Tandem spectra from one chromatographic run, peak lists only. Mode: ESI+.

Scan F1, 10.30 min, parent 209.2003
strong (>30%): 191.152
medium (5-30%): 109.136 120.997 135.042 139.109 149.019 151.109 152.191 153.072 163.144 167.054 173.179 181.139 182.168
weak (<5%): 113.055 123.111 125.167 137.106

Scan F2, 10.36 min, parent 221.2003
strong (>30%): 175.155 203.118
medium (5-30%): 121.147 124.992 147.144 157.032 161.091 163.182 164.137 165.085 177.156 179.139 189.059 193.155 204.121
weak (<5%): 109.110 110.003 111.025 112.952 123.009 135.102 150.193 155.121 162.112 178.125 179.911

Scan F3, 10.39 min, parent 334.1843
strong (>30%): 317.305
medium (5-30%): 196.148 198.148 210.161 212.146 224.184 226.210 238.192 252.236 264.262 278.273 299.252
weak (<5%): 97.038 100.975 109.037 123.047 137.088 149.031 156.173 169.081 170.132 171.174 184.135 203.146 233.201 236.162 240.278 250.297

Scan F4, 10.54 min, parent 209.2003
strong (>30%): 149.027 166.981 191.091
medium (5-30%): 121.083 123.142 123.971 135.147 139.059 147.102 151.054 152.106 153.003 163.111 173.098 177.088 181.122 182.202 192.111
weak (<5%): 94.979 99.076 107.089 109.033 111.132 113.071 133.127 137.107 138.061 165.004

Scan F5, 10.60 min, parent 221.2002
strong (>30%): 175.200 203.101
medium (5-30%): 111.020 123.164 133.129 147.033 149.054 151.139 159.006 161.089 162.090 163.088 165.109 177.223 179.147 179.990 193.145 203.927
weak (<5%): 95.106 109.124 135.096 137.166 139.037 150.119 158.167 164.196 185.122 189.137

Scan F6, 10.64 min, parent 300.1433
strong (>30%): 282.236 283.154
medium (5-30%): 240.288 242.215 258.211
weak (<5%): 138.129 152.103 168.198 169.167 183.145 197.127 199.031 200.124 214.968 222.270 227.171 241.012 243.194 254.213 255.268 256.259 259.052 265.246 268.209 272.213 277.111

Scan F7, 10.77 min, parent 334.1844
strong (>30%): 317.313
medium (5-30%): 97.051 99.033 101.014 109.091 112.998 114.998 123.132 149.076 157.023 169.120 171.068 224.209 238.160 250.306 274.230 278.251 299.251 316.288
weak (<5%): 111.062 137.048 139.122 167.102 170.153 196.197 210.171 226.208 271.137

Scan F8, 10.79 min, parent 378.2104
strong (>30%): 99.016 360.194 361.124
medium (5-30%): 96.977 101.053 111.069 113.043 115.072 123.058 135.077 140.986 157.012 182.110 195.081 248.199 250.220 251.213 293.188 294.262 297.193 315.293 318.108 320.298 334.315 335.904 337.179 342.223 343.265

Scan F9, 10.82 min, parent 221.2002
strong (>30%): 203.131
medium (5-30%): 109.114 123.064 125.117 133.120 147.046 151.009 161.085 163.134 165.056 175.133 177.059 179.193 193.169
weak (<5%): 111.034 113.062 135.081 136.987 149.041 155.134 185.166 189.034 204.141

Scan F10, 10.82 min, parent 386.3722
strong (>30%): 91.050 100.903 124.022 148.901 169.084 206.997 214.071 274.758 329.113 372.140

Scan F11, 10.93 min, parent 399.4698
strong (>30%): 299.118 381.159
medium (5-30%): 198.986 267.122 296.332 311.178 339.142 353.205 363.271 376.413 382.199
weak (<5%): 180.894 209.024 211.111 222.932 225.110 239.144 241.118 253.127 255.204 269.188 279.111 281.054 295.141 300.115 325.026 340.075 355.231

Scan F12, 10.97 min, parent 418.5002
strong (>30%): 358.444 376.455
medium (5-30%): 357.438 377.458
weak (<5%): 375.449

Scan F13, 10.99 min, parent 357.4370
strong (>30%): 357.438
medium (5-30%): 356.432 357.147
weak (<5%): 357.061 357.288 357.308 357.329 357.350 357.367

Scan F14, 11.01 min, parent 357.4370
strong (>30%): 283.151 339.199
medium (5-30%): 97.092 113.031 137.059 138.956 167.057 169.071 175.136 197.129 209.133 223.277 225.051 227.224 229.163 239.073 245.200 253.186 265.248 269.160 285.160 295.100 297.146 299.198 311.146 315.197 321.166 340.332

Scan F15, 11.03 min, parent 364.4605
strong (>30%): 346.233 347.237
medium (5-30%): 113.047 115.079 123.060 157.105 169.052 179.094 192.846 203.118 239.082 251.214 265.194 277.206 287.190 301.237 303.182 304.218 305.213 306.228 307.209 319.374 321.287 323.317 329.251
weak (<5%): 133.112 139.125 195.158

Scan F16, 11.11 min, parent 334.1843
strong (>30%): 96.997 100.995 113.023 169.035 171.071 316.309 317.201
medium (5-30%): 99.077 109.060 111.070 115.047 123.147 124.996 130.996 139.055 141.056 149.020 155.062 157.179 167.029 183.153 204.228 257.046 267.173 271.259 275.203 299.017 306.272

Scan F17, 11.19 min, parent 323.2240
strong (>30%): 263.172 305.202
medium (5-30%): 122.990 168.119 169.112 175.044 179.104 195.002 209.165 223.212 235.182 237.263 261.161 265.142 277.158 279.174 287.263
weak (<5%): 125.065 177.193 181.052 193.028 245.141 249.213 251.214 262.261 281.267 295.182 306.071

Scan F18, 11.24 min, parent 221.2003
strong (>30%): 161.062 175.145 203.090
medium (5-30%): 109.100 113.035 123.101 125.027 145.110 149.129 159.153 163.056 164.963 179.105 188.141 193.215 203.991
weak (<5%): 111.129 121.061 133.113 135.078 137.022 139.162 147.090 151.086

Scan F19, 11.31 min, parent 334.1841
strong (>30%): 101.024 169.099 171.142 316.264 317.234
medium (5-30%): 97.053 99.001 109.109 111.026 113.042 115.116 123.068 125.095 131.164 137.075 139.142 141.094 149.036 157.032 167.110 229.190 257.321 271.272 274.197 275.996 289.189 292.350 299.247

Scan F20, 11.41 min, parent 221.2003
strong (>30%): 163.200 203.153
medium (5-30%): 147.070 161.125 162.167 175.127 179.156 189.228 193.130 204.126
weak (<5%): 109.088 119.115 125.076 136.123 149.102 159.092 164.149

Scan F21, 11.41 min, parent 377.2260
strong (>30%): 97.064 99.043 113.059 115.075 121.101 139.130 150.135 199.164 208.037 216.239 284.982 312.317 327.704 359.371

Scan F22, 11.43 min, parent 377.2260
strong (>30%): 360.277 361.202
medium (5-30%): 95.008 99.000 101.075 112.955 115.058 123.067 136.860 151.075 157.128 180.175 189.810 196.095 248.175 285.259 293.252 302.067 315.213 318.654 333.302 334.250 337.147 342.318 369.811
weak (<5%): 155.003 191.065 336.288

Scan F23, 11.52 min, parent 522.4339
strong (>30%): 505.392
medium (5-30%): 311.288 504.676
weak (<5%): 503.874

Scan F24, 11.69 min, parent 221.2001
strong (>30%): 175.198 203.090
medium (5-30%): 107.070 113.083 119.057 123.128 125.046 133.025 149.050 161.067 163.073 165.111 177.086 179.114 193.076 221.198
weak (<5%): 109.112 111.042 121.040 135.172 151.059 155.068 161.913 179.947 189.105 203.949

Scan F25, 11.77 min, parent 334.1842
strong (>30%): 112.953 316.068 317.105
medium (5-30%): 97.050 98.963 101.080 108.958 111.031 115.035 123.089 131.055 139.040 140.964 149.006 155.007 157.073 167.017 168.975 171.056 187.097 204.106 241.198 257.156 271.125 274.152 275.049 292.181 299.087

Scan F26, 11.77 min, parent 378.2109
strong (>30%): 97.064 99.043 113.059 123.078 131.071 191.154 280.059 285.782 291.912 360.283 374.829

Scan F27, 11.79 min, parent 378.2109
strong (>30%): 360.234 361.279
medium (5-30%): 97.070 98.073 99.058 109.045 111.113 113.057 115.081 123.027 125.094 129.043 141.072 142.047 156.991 170.042 190.080 195.182 248.294 261.223 290.288 293.076 296.936 302.260 318.182 332.266 343.202 347.681

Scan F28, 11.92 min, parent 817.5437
strong (>30%): 576.172 632.242
medium (5-30%): 219.078 688.356
weak (<5%): 687.422 799.395 800.591

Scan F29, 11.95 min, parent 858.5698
strong (>30%): 773.224 798.808 840.606 841.602 858.577
medium (5-30%): 688.508 715.105 720.620 721.621 728.593 757.440 760.464 769.417 771.372 774.449 777.447 784.930 795.655 799.784 800.447 807.461 814.524 820.857 823.586 831.417 839.957 847.080 849.441

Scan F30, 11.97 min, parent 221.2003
strong (>30%): 161.098 175.221 203.081
medium (5-30%): 113.028 125.021 136.122 148.979 151.104 162.076 163.136 176.959 179.059 188.944 193.110 204.063
weak (<5%): 109.115 117.110 121.124 123.031 124.106 132.999 147.043 159.078 165.171 180.056 184.845

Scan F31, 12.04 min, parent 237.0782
strong (>30%): 219.111
medium (5-30%): 104.013 109.125 123.085 148.866 175.132 177.010 179.111 191.109 195.110 201.177 205.258 209.130
weak (<5%): 97.014 111.037 125.044 138.145 139.045 161.183 173.165 180.166 181.132 193.211 194.155 217.210 220.134

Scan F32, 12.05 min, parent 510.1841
strong (>30%): 237.079 238.079 239.075
weak (<5%): 163.061 311.098 313.094

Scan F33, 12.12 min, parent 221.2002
strong (>30%): 203.204
medium (5-30%): 109.033 123.118 132.994 159.143 161.061 163.116 175.158 179.052 180.076 185.064 193.133
weak (<5%): 93.031 111.122 113.056 117.087 122.139 125.163 137.098 147.060 148.970 151.157 157.023 161.992 165.051 177.134 178.052 204.148

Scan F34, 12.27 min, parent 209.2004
strong (>30%): 149.061 167.073 191.068
medium (5-30%): 121.110 125.102 135.125 151.049 152.134 153.102 163.116 173.212 177.168 181.169 192.054
weak (<5%): 107.118 112.987 123.064 124.128 150.107

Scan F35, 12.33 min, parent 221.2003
strong (>30%): 203.118
medium (5-30%): 109.145 111.022 113.139 123.081 125.016 133.134 147.019 151.136 161.055 162.050 163.181 175.225 179.148 179.984 193.172
weak (<5%): 110.096 136.101 137.002 159.192 165.017 177.111 203.996

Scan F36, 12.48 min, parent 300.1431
strong (>30%): 282.071 283.172
medium (5-30%): 240.028 241.074 254.063 264.079
weak (<5%): 123.068 141.179 167.948 177.073 200.054 209.187 237.081 242.075 250.050 255.126 258.123 265.146 272.164 281.256 291.273

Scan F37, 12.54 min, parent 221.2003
strong (>30%): 203.184
medium (5-30%): 123.114 125.039 137.142 149.185 155.128 161.166 163.177 165.155 175.185 179.064 185.075 193.165
weak (<5%): 108.969 110.976 113.082 114.948 119.072 133.112 136.064 145.103 150.104 157.173 159.118 164.178 177.215 180.016 204.174

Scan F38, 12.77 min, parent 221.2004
strong (>30%): 203.075
medium (5-30%): 109.091 113.043 127.063 137.092 147.053 161.128 161.965 163.137 165.051 175.194 176.927 179.093 185.096 193.224
weak (<5%): 106.978 111.028 121.073 125.117 136.127 150.172 151.049 164.084 194.087 204.112

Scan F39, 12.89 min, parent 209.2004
strong (>30%): 149.049 167.156 191.209
medium (5-30%): 121.112 124.019 135.143 137.098 139.109 151.073 152.158 153.133 163.140 181.142 192.237
weak (<5%): 107.852 119.099 147.048 149.853 173.060

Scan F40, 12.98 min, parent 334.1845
strong (>30%): 97.015 100.975 115.000 148.965 167.059 169.076 171.056 316.342 317.246
medium (5-30%): 81.111 99.050 109.116 110.972 113.061 123.028 125.091 131.038 140.968 155.082 156.952 204.232 218.105 257.051 271.074 274.169 274.844 299.158 315.300

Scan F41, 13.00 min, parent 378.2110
strong (>30%): 97.064 99.043 111.080 111.927 115.052 115.075 123.080 141.091 228.872 329.006 360.092 360.229

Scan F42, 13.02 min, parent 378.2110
strong (>30%): 157.031 318.241 343.197 360.256 361.254
medium (5-30%): 95.025 97.072 99.040 100.984 111.071 113.056 115.028 123.050 135.026 141.133 171.106 248.273 251.220 290.261 291.345 293.120 315.205 319.182 320.118 336.188 337.292 342.235 346.211

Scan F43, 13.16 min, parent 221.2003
strong (>30%): 175.106 179.182 203.113
medium (5-30%): 109.096 111.010 113.092 125.040 135.178 145.074 147.128 149.109 161.076 163.099 177.163 178.096 191.136 193.140 204.156
weak (<5%): 107.078 133.074 136.174 137.171 197.850

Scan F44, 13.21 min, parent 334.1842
strong (>30%): 97.024 100.962 149.078 171.037 316.164 317.104
medium (5-30%): 98.997 109.060 111.024 112.991 115.042 123.023 138.955 141.064 155.057 157.086 167.022 169.112 187.071 204.049 241.082 257.004 271.135 274.143 275.001 289.113 299.155 306.209

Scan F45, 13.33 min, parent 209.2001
strong (>30%): 149.064 167.044 191.174
medium (5-30%): 132.985 139.057 151.127 152.142 153.160 173.146 181.220 192.094
weak (<5%): 113.121 121.134 123.115 124.065 135.147 165.165

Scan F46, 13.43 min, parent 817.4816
strong (>30%): 282.971
medium (5-30%): 535.451 557.437
weak (<5%): 264.936 575.522 799.494 800.606

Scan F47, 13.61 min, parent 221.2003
strong (>30%): 203.122
medium (5-30%): 95.052 109.083 111.139 123.128 125.036 137.110 150.161 161.109 163.075 165.193 175.014 177.072 179.126 189.210 204.061
weak (<5%): 113.055 149.142 151.170 159.184

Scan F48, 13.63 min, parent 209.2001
strong (>30%): 149.029 191.107
medium (5-30%): 121.123 135.099 163.059 167.138 181.177 192.203
weak (<5%): 95.128 107.090 113.048 123.159 133.083 139.152 151.194 153.168

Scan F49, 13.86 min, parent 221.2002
strong (>30%): 203.113
medium (5-30%): 111.097 133.154 161.026 163.179 175.155 179.158 193.201 204.232
weak (<5%): 109.137 125.125 135.074 147.031 149.059 150.107 164.155 165.126 177.134 180.100

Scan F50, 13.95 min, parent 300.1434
strong (>30%): 282.271 283.194
medium (5-30%): 240.278 254.194 265.193
weak (<5%): 127.034 163.125 178.017 183.175 199.172 209.160 212.190 213.035 219.220 241.202 255.273 258.259

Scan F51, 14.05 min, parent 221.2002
strong (>30%): 203.191
medium (5-30%): 109.130 163.198 165.208 175.057 179.096
weak (<5%): 105.017 113.110 125.119 136.079 147.081 177.115 185.047 193.087 205.085 206.259

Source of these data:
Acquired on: LTQ Velos ETD
Method: LC-MS/MS lipidomics positive mode
Run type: pooled QC
Data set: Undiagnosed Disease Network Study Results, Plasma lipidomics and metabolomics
